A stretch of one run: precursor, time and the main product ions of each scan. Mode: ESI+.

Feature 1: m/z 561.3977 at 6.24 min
# vs [over 50%]
561.3941
# m [5 to 20%]
439.0139
# w [up to 5%]
176.9908,180.9824,205.2012,223.0629,234.9931,237.1613,239.1270,245.1042,251.8716,255.8197,286.0771,291.2347,292.2334,316.1892,316.8443,352.0935,369.8120,393.2112,394.1607,421.8245,423.3875,436.9396,440.0989,480.0013,487.3288,505.1252,505.3668,508.3512,523.0223,532.4045,545.3546,545.5737,558.4662,559.3885

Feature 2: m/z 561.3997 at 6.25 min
# vs [over 50%]
561.3948
# m [5 to 20%]
211.1485,308.2691
# w [up to 5%]
101.0493,116.1056,191.1434,217.1103,226.9111,234.1760,256.1923,287.8100,315.1849,316.2034,326.8600,338.1981,338.3519,339.6712,344.1723,371.1682,377.8781,381.3683,386.0625,388.1968,393.2115,394.1330,397.2330,398.2770,413.4494,440.7338,460.1047,500.0295,511.7539,513.1506,522.1122,527.0035,559.3179

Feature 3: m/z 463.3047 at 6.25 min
# vs [over 50%]
463.3008
# m [5 to 20%]
83.9502,111.0490,124.8961,127.0361,142.0506,142.9986,149.0327,155.0675,156.0790,194.9042,199.0917,214.1146,215.0952,218.0760,245.8994,270.0317,289.1216,292.8359,307.0263,313.2021,319.2118,321.1992,335.8705,337.1600,344.8225,357.9890,359.2101,365.1418,378.1992,379.1994,395.9686,418.7804,458.8759,460.3352,461.3864

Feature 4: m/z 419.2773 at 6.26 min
# vs [over 50%]
419.2748
# m [5 to 20%]
112.0486,155.0631,160.1095,166.8145,178.0064,202.0967,203.8719,204.9390,220.9751,235.8726,255.0816,269.1101,273.9774,274.9204,276.1230,279.0611,279.8330,289.1656,293.1374,294.1112,296.2005,298.1734,306.8101,318.9380,321.1207,321.1635,333.1601,334.1474,336.3047,338.9599,362.1775,372.6997,395.1808,417.1202,417.1771

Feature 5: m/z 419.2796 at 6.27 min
# vs [over 50%]
100.9373,102.0320,109.0445,115.9512,133.0757,139.9800,142.0529,144.0334,152.9949,155.0575,160.9870,170.0484,189.0659,193.0357,199.1085,214.9191,225.1485,233.8014,244.1266,280.7359,282.2620,283.9633,290.1445,293.1343,294.1315,301.1501,306.8727,313.1914,333.1634,339.1540,340.2325,343.3234,352.1941,352.9865,376.1774,399.0836

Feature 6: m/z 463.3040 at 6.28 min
# vs [over 50%]
463.3000
# s [20 to 50%]
111.0426,260.0133,304.0030
# m [5 to 20%]
127.0393,140.9117,178.1631,184.8856,192.9362,199.0748,214.9249,216.9870,218.9735,222.9825,234.9899,255.2119,269.1100,290.0767,306.0365,312.8991,316.1501,337.1702,338.1687,341.0811,342.8294,355.2149,373.1416,376.2778,377.2050,382.0680,383.1542,392.9483,419.1809,433.5054,437.7052,445.2243

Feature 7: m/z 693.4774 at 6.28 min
# vs [over 50%]
693.4758
# m [5 to 20%]
158.9706,182.0790,216.9782,240.9679,248.9204,271.1152,273.9805,282.8910,288.9286,325.2569,326.1405,332.8932,340.7650,368.2021,371.1565,373.1185,385.1622,389.2522,410.2985,441.9880,442.7917,444.0953,467.8170,479.1728,491.0748,515.1090,524.1332,535.1126,537.4080,545.3828,552.8077,603.7163,616.3897,690.8772,691.3953

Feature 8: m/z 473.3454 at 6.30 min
# vs [over 50%]
473.3419
# m [5 to 20%]
120.9746,165.1630,194.0353,216.8932,234.9990,235.9978,252.8231,282.0981,318.1847,333.8998,397.4193,418.8004,429.2185,470.5157
# w [up to 5%]
112.9298,118.0632,145.0168,162.9705,177.1284,196.1230,216.0468,232.9257,238.0692,258.1455,299.8321,305.1653,337.1957,338.9230,383.0919,385.0422,396.3090,409.2026,451.8591,458.2747,467.0725

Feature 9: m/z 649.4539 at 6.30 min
# vs [over 50%]
649.4446
# m [5 to 20%]
121.0600,126.9755,131.0720,137.1171,144.0190,177.1118,188.0465,188.0683,230.9282,265.9684,273.9278,277.2054,288.2692,297.1911,317.1843,324.0232,331.9315,350.8805,381.2436,385.8706,498.0550,520.2035,534.8915,537.3889,578.7260,599.2643,602.1572,603.4099,604.3179,639.8436,645.5252,647.4465
# w [up to 5%]
161.0148,188.9674,539.1442

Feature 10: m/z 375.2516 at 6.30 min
# vs [over 50%]
102.0903,219.9465,237.1856,240.0264,311.3005
# s [20 to 50%]
174.0716,228.9122,245.1757,248.0701,261.1924,269.2275,311.7032,320.1440,365.3318,373.2107,375.2565
# m [5 to 20%]
105.0721,238.0662

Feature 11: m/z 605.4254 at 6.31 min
# vs [over 50%]
605.4211
# m [5 to 20%]
107.9643,125.0941,162.9349,193.1989,219.1708,226.1411,254.9670,282.9178,297.2528,316.3624,317.1418,334.8752,364.2674,386.8878,439.1971,480.3672,502.2035,520.9391,537.3924,538.4045,538.4557,541.8651,547.8862,554.9531,600.1417,603.4228
# w [up to 5%]
335.1375,343.2164,399.1471,484.7701,542.0782,544.2026,600.8392

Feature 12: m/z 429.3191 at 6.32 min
# vs [over 50%]
429.3163
# m [5 to 20%]
144.9664,160.0136,173.1300,176.8847,186.0863,191.1350,200.9155,203.7693,211.8516,222.9348,223.0270,259.1312,269.8286,278.0144,284.1509,286.0699,311.2849,321.1524,355.1472,356.2433,369.1229,380.2414,410.1007,427.7598,427.8009
# w [up to 5%]
131.0770,383.2280,412.7248,423.8662,425.0595,426.5175,426.7683

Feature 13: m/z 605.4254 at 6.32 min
# vs [over 50%]
605.4205
# m [5 to 20%]
162.9094,219.1796,223.0002,225.1483,226.9438,241.1593,243.0702,254.8843,288.1474,309.1395,314.8877,325.8348,331.2209,334.8277,342.8844,368.1866,408.8562,412.1872,419.2851,463.0590,472.0667,494.9015,506.0823,530.2933,536.3514,537.3986,537.4274,538.3965,547.1827,547.3203,557.2244,557.3184,562.6690,584.5050
# w [up to 5%]
166.9608

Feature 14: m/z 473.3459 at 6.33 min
# vs [over 50%]
473.3418
# s [20 to 50%]
149.0374,164.0750,354.2325,405.0938
# m [5 to 20%]
49.9336,123.1162,135.0044,142.0599,167.0329,178.1098,186.9154,210.9458,231.2064,233.1079,257.1645,266.9527,302.8967,311.8189,313.1841,320.8849,325.8061,336.1328,345.1400,356.1944,356.9085,385.1747,387.1460,390.1989,393.1926,395.2595,405.1660,423.9973,429.2719,431.2371,455.1990

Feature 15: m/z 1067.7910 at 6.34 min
# vs [over 50%]
313.1743,537.3986,553.3857,554.3918
# s [20 to 50%]
197.9697,284.0738,314.1792,331.0181,338.2783,355.0834,390.8203,467.1884,510.0257,553.6735,553.7905,555.3758,556.3776,557.7931,557.9717,714.2842,741.3893
# m [5 to 20%]
110.8916,192.9803,227.1448,309.2095,376.3161,441.9207,489.8711,551.4277,555.2435,555.4171,686.5674,819.8867,821.4205,898.8271,1002.8231

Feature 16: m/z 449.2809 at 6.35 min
# vs [over 50%]
213.1363
# s [20 to 50%]
168.0781,170.0943,214.1428,449.2802
# m [5 to 20%]
107.0837,109.0237,109.1005,111.0800,125.0960,139.0733,149.1331,151.1471,165.0875,167.0705,167.1424,168.1382,169.0901,171.0990,177.1283,178.1321,180.0809,181.0838,191.1399,195.1397,196.1181,210.0865,210.1244,211.1175,215.1427,239.1167,365.1343,403.2709,406.2273,431.2636,432.2681

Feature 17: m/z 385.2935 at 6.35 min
# vs [over 50%]
110.9734,111.0845,147.1167,164.9123,196.1117,203.1391,212.8406,219.1059,237.8664,254.2205,295.0092,295.1836,311.2968,325.3212,330.9094,339.6707,367.2209,367.2858,370.1982,371.3671
# s [20 to 50%]
52.0570,149.0155,272.9501,284.1576,293.0672,314.0724,319.2398,340.1661,357.2244,370.3398
# m [5 to 20%]
177.7938,328.1202

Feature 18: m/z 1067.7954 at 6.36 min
# vs [over 50%]
537.3879,553.3688
# s [20 to 50%]
128.9477,155.0599,272.1418,288.9148,313.1754,314.7606,315.1597,324.8726,327.9327,357.1416,368.8781,369.1917,423.0306,454.1337,471.2657,489.9547,518.2122,526.3497,526.9709,534.0813,542.0870,550.2123,551.4183,553.1302,554.3821,555.2200,555.3857,568.7474,570.2578,639.7878,668.7441,721.0719,847.5054,865.4803

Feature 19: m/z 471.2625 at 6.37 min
# vs [over 50%]
471.2580
# s [20 to 50%]
311.2954,312.2961,368.3503,369.3570
# m [5 to 20%]
50.9657,97.1030,100.9213,102.0914,112.0601,122.0497,123.1166,135.0026,141.1576,148.9379,151.1443,158.0960,169.9862,175.1128,181.0090,192.0774,204.9703,259.1571,267.2489,268.2813,270.8040,274.0333,286.2857,313.3042,328.3246,342.7447,399.1683,456.1171,460.9289,468.4364,469.4443

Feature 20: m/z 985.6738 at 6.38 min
# vs [over 50%]
471.2601
# s [20 to 50%]
472.2639,537.3942
# m [5 to 20%]
473.2634,538.3977
# w [up to 5%]
185.8775,190.7886,339.7628,342.8736,372.1580,385.1829,387.7928,409.2349,433.1574,437.4721,446.3758,451.1614,458.8971,469.5493,471.0168,472.3671,489.2650,537.2096,539.4009

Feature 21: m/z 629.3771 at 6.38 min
# vs [over 50%]
269.0652,629.3763
# s [20 to 50%]
123.0231,163.0531,179.0293,197.0397,251.0520,437.2506,438.2431
# m [5 to 20%]
101.0093,103.0216,112.0327,133.0459,134.0972,135.0634,147.0517,159.0599,164.0615,167.0315,173.0767,179.8781,193.1390,195.0246,204.1277,205.0216,205.1293,206.1326,209.0428,252.0562,253.0477,270.0658,271.0616,378.1875,401.1539,438.2681,611.3745

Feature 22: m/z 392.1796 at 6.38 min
# vs [over 50%]
170.0945
# s [20 to 50%]
180.0449,212.1331
# m [5 to 20%]
93.0452,103.0014,107.0810,109.0071,112.0032,119.0688,124.0300,127.9485,129.0722,145.8594,152.0145,152.0461,154.0677,171.0933,184.8911,198.9765,211.1189,213.0674,213.1313,235.0021,244.1608,246.1459,259.1827,262.2003,269.0513,270.2802,294.8727,331.9570,339.1394,366.2874,385.1664,389.2603
# w [up to 5%]
45.9166

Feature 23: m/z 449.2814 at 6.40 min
# vs [over 50%]
213.1345,449.2761
# s [20 to 50%]
111.0741,120.8498,149.1290,151.1440,170.0947,197.0578,214.1377,225.1872,239.1112,383.1462,403.2733
# m [5 to 20%]
92.1297,107.0810,116.8552,121.0993,135.0841,142.9866,143.0723,152.1516,156.0767,167.0712,170.8097,177.1283,182.0655,196.1094,196.1425,197.1064,207.0069,221.1173,281.1995,295.8508,364.8715,375.1917,431.2638

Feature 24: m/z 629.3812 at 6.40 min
# vs [over 50%]
179.0287,209.0399,251.0532,270.0687,437.2486
# s [20 to 50%]
123.0235,125.0384,135.0588,153.0333,162.0950,163.0534,164.0627,181.0223,193.1262,195.0256,196.0327,197.0402,205.0446,205.0666,205.1306,207.0613,252.0554,253.0509,269.0608,438.2524,439.2454
# m [5 to 20%]
54.9525,99.0247,103.0155,149.0384,166.9892,173.0730,220.9186,307.1585,381.2241,461.1861

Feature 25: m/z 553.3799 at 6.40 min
# vs [over 50%]
123.1152,283.2588,313.1810,340.3195
# s [20 to 50%]
102.0916,284.2611,320.9621,341.3176,366.3345,490.9408
# m [5 to 20%]
100.9932,115.0420,124.1231,128.1074,131.0810,151.0023,183.8612,227.8893,236.9404,267.0015,278.0045,283.3128,300.2946,301.2841,303.9230,314.1924,314.8842,328.8418,340.9963,369.3600,380.9832,396.9907,515.3256,537.3477,550.6102,551.3481

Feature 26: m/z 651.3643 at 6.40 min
# vs [over 50%]
651.3598
# s [20 to 50%]
107.9705,302.8933,312.9764,327.1295,370.1178,411.1454,490.9863,649.4048,649.4376
# m [5 to 20%]
118.0978,124.1209,124.9783,151.0830,175.0972,182.9986,183.0579,183.0956,206.1372,219.1766,241.1903,250.0614,252.9971,254.9796,261.9810,316.8652,329.1631,354.3000,365.9330,403.1773,418.9644,459.2276,460.2422,530.8986,537.4011,554.2963

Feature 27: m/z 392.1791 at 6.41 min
# vs [over 50%]
170.0956
# s [20 to 50%]
152.0109,171.1016
# m [5 to 20%]
60.9973,103.0579,112.8473,117.0338,118.0567,119.0731,120.9001,121.0884,149.0224,156.0830,161.9860,167.0715,169.0868,169.1955,170.9346,175.0340,182.0904,188.0464,195.0596,196.8651,211.1231,212.1285,212.1530,234.1149,237.0507,241.0605,243.1819,245.1662,278.1572,279.9859,291.1826,319.1048,351.1824

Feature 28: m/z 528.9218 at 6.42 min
# vs [over 50%]
528.9156
# s [20 to 50%]
124.9799,403.9315,404.9406,450.9033
# m [5 to 20%]
105.0002,124.0298,171.0243,200.0191,214.0437,227.1895,247.0143,264.9724,295.9419,297.9601,307.9659,312.9162,313.9438,315.9428,326.9073,327.9640,341.0048,341.9282,357.9879,374.9221,375.9413,389.9167,390.1395,405.9335,419.0024,420.9511,421.8882,421.9051,421.9162,421.9553,452.8995

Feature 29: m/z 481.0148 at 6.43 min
# vs [over 50%]
341.0060,418.9905
# s [20 to 50%]
124.9791,142.9920,154.9966,191.0192,214.0326,215.0212,215.9968,232.0277,248.9801,259.0060,278.9923,387.9763,434.9714
# m [5 to 20%]
127.0133,128.0631,146.0178,153.0252,154.9730,157.0039,170.9422,172.0305,175.0153,187.0676,202.9630,215.0559,230.9672,230.9919,279.0273,312.0366,343.0071,356.9816,380.3536,396.2569,421.9870

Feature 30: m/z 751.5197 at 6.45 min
# vs [over 50%]
751.5158
# s [20 to 50%]
709.3711
# m [5 to 20%]
283.0914,387.2004,540.5768,693.3577,694.3383,710.3782,711.3716,712.3821
# w [up to 5%]
191.9363,241.0787,248.9014,331.1481,337.3158,345.1950,360.2172,390.7569,410.7978,463.7654,465.9969,466.7578,516.4777,537.3935,537.6792,540.4149,563.2256,573.2079,627.1433,654.3481,660.8506,683.0612,694.3751,695.1357,708.0361,744.8012

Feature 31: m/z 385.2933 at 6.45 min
# vs [over 50%]
385.2905
# m [5 to 20%]
123.1160,126.9775,133.0640,165.0706,175.1417,204.8644,216.9895,221.1550,222.9910,231.0942,242.0377,253.0094,253.1488,271.1278,309.1812,310.2144,311.2881,312.9865,325.0804,337.3962,382.9743
# w [up to 5%]
164.0799

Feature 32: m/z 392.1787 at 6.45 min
# vs [over 50%]
170.0957
# s [20 to 50%]
212.1284
# m [5 to 20%]
103.0577,122.0472,124.0185,136.8863,140.0363,142.1855,152.0173,152.0491,153.0094,155.0696,156.0756,157.0862,171.0957,175.1075,213.0582,230.1028,284.0332,296.0730
# w [up to 5%]
82.0876,109.0131,118.0608,119.0643,133.8573,150.0083,153.1769,153.8847,169.0817,172.1178,174.1238,213.1433,264.1209,310.1934,339.2120,349.1930

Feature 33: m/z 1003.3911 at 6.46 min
# vs [over 50%]
537.3892
# s [20 to 50%]
538.3878,540.3362
# m [5 to 20%]
184.1688,186.0345,191.0522,265.8478,315.0322,335.0641,340.7901,345.1026,356.0738,404.0325,468.1003,481.5537,488.9704,489.2628,490.1128,493.4099,510.2004,512.5049,518.8008,528.3648,537.6376,538.2747,539.4006,550.1285,608.7186,615.0008,686.4102,694.0394,700.2880,770.6715,777.5383,827.7007,994.8834

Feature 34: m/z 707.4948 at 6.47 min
# vs [over 50%]
707.4872
# w [up to 5%]
150.0645,155.0648,184.8800,191.1431,226.9587,255.0049,269.2142,309.2058,330.1349,331.0541,371.1637,404.0167,418.7837,419.3052,444.8542,463.6542,484.7827,487.3454,530.2747,537.3909,541.7115,566.5800,573.8804,600.1166,609.2986,624.0522,633.1193,637.2828,641.3088,651.8408,659.0001,662.3254,662.4688,696.8322,705.5812

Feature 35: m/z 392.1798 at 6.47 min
# vs [over 50%]
170.0956
# s [20 to 50%]
171.0984,212.1288
# m [5 to 20%]
51.0011,66.9577,67.9073,82.8740,93.1008,103.8514,117.0531,118.0674,119.0774,129.0652,132.9631,134.0647,141.0746,152.0191,152.0548,154.0626,156.0851,166.1003,167.1254,169.8770,170.0015,180.0439,193.8577,207.0354,211.1221,213.1339,216.9779,230.1845,234.9957,248.9326,282.2650,333.8776,334.0995

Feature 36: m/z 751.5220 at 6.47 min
# vs [over 50%]
709.3828,751.5150
# s [20 to 50%]
537.3794,538.3952,710.3781,711.3771,712.3835
# m [5 to 20%]
44.9546,161.1687,183.0927,204.9529,219.1735,220.9362,242.0719,249.9385,252.1397,258.1964,296.8752,345.1324,374.6883,382.7448,391.1349,412.1708,420.7533,431.8570,441.2847,442.2762,520.5571,579.3289,616.3395,621.8316,677.3049,682.3752,693.3445,700.9786,710.8410

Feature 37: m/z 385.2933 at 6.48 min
# vs [over 50%]
105.0679,126.9529,127.9551,144.9687,163.1406,181.1615,271.0428,309.1892,313.1875,313.2473,318.9339
# s [20 to 50%]
110.0944,111.0383,158.9152,201.0000,216.9897,229.1921,277.0792,287.1245,292.9376,300.9391,303.7736,308.1638,340.1183
# m [5 to 20%]
295.1732,310.1901

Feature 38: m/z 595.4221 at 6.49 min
# vs [over 50%]
309.2036,310.2004
# s [20 to 50%]
252.0169,310.2234,340.2129,554.3300
# m [5 to 20%]
133.9797,135.8407,155.9834,189.0496,216.9746,221.1556,221.9169,234.9851,236.1050,255.1071,280.2794,297.2393,308.3321,309.2624,310.1661,311.2081,313.1211,316.1220,318.1494,404.0215,409.2351,414.0284,451.4661,486.6831,511.2047,519.2192,536.6702,537.3944,538.4330,592.3224

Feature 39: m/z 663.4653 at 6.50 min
# vs [over 50%]
663.4659
# m [5 to 20%]
205.1327
# w [up to 5%]
115.8998,124.0589,133.0917,162.0876,163.0507,190.1129,193.1271,195.0320,207.9331,235.0663,264.8499,270.1495,289.2604,309.2029,316.1857,342.1781,355.2076,388.0047,433.1576,448.0470,453.3881,493.9108,514.3778,551.3271,565.9842,570.0733,576.3109,606.1938,616.3851,633.5362,645.3740,649.4711,653.0876,653.2351

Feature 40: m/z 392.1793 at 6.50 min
# vs [over 50%]
170.0956
# m [5 to 20%]
152.0128,152.0539,156.0801,171.0996,180.0496,211.1196,212.1318
# w [up to 5%]
74.0552,92.0496,101.0573,112.0117,119.1232,121.0863,122.8360,124.0203,128.9863,129.0632,154.0596,155.0254,155.0725,157.0841,161.1564,162.9630,167.0717,168.0481,168.0808,170.1316,182.0872,197.1056,198.2501,204.0851,213.1366,225.1098,258.9201,277.0664

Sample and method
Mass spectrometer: maXis
Study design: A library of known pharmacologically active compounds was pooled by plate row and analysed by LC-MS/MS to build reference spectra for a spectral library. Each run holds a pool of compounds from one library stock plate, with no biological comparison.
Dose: 10 µM
Run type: standard
Extract: methanol
Study: NIH Pharmacologically Active Library
Repository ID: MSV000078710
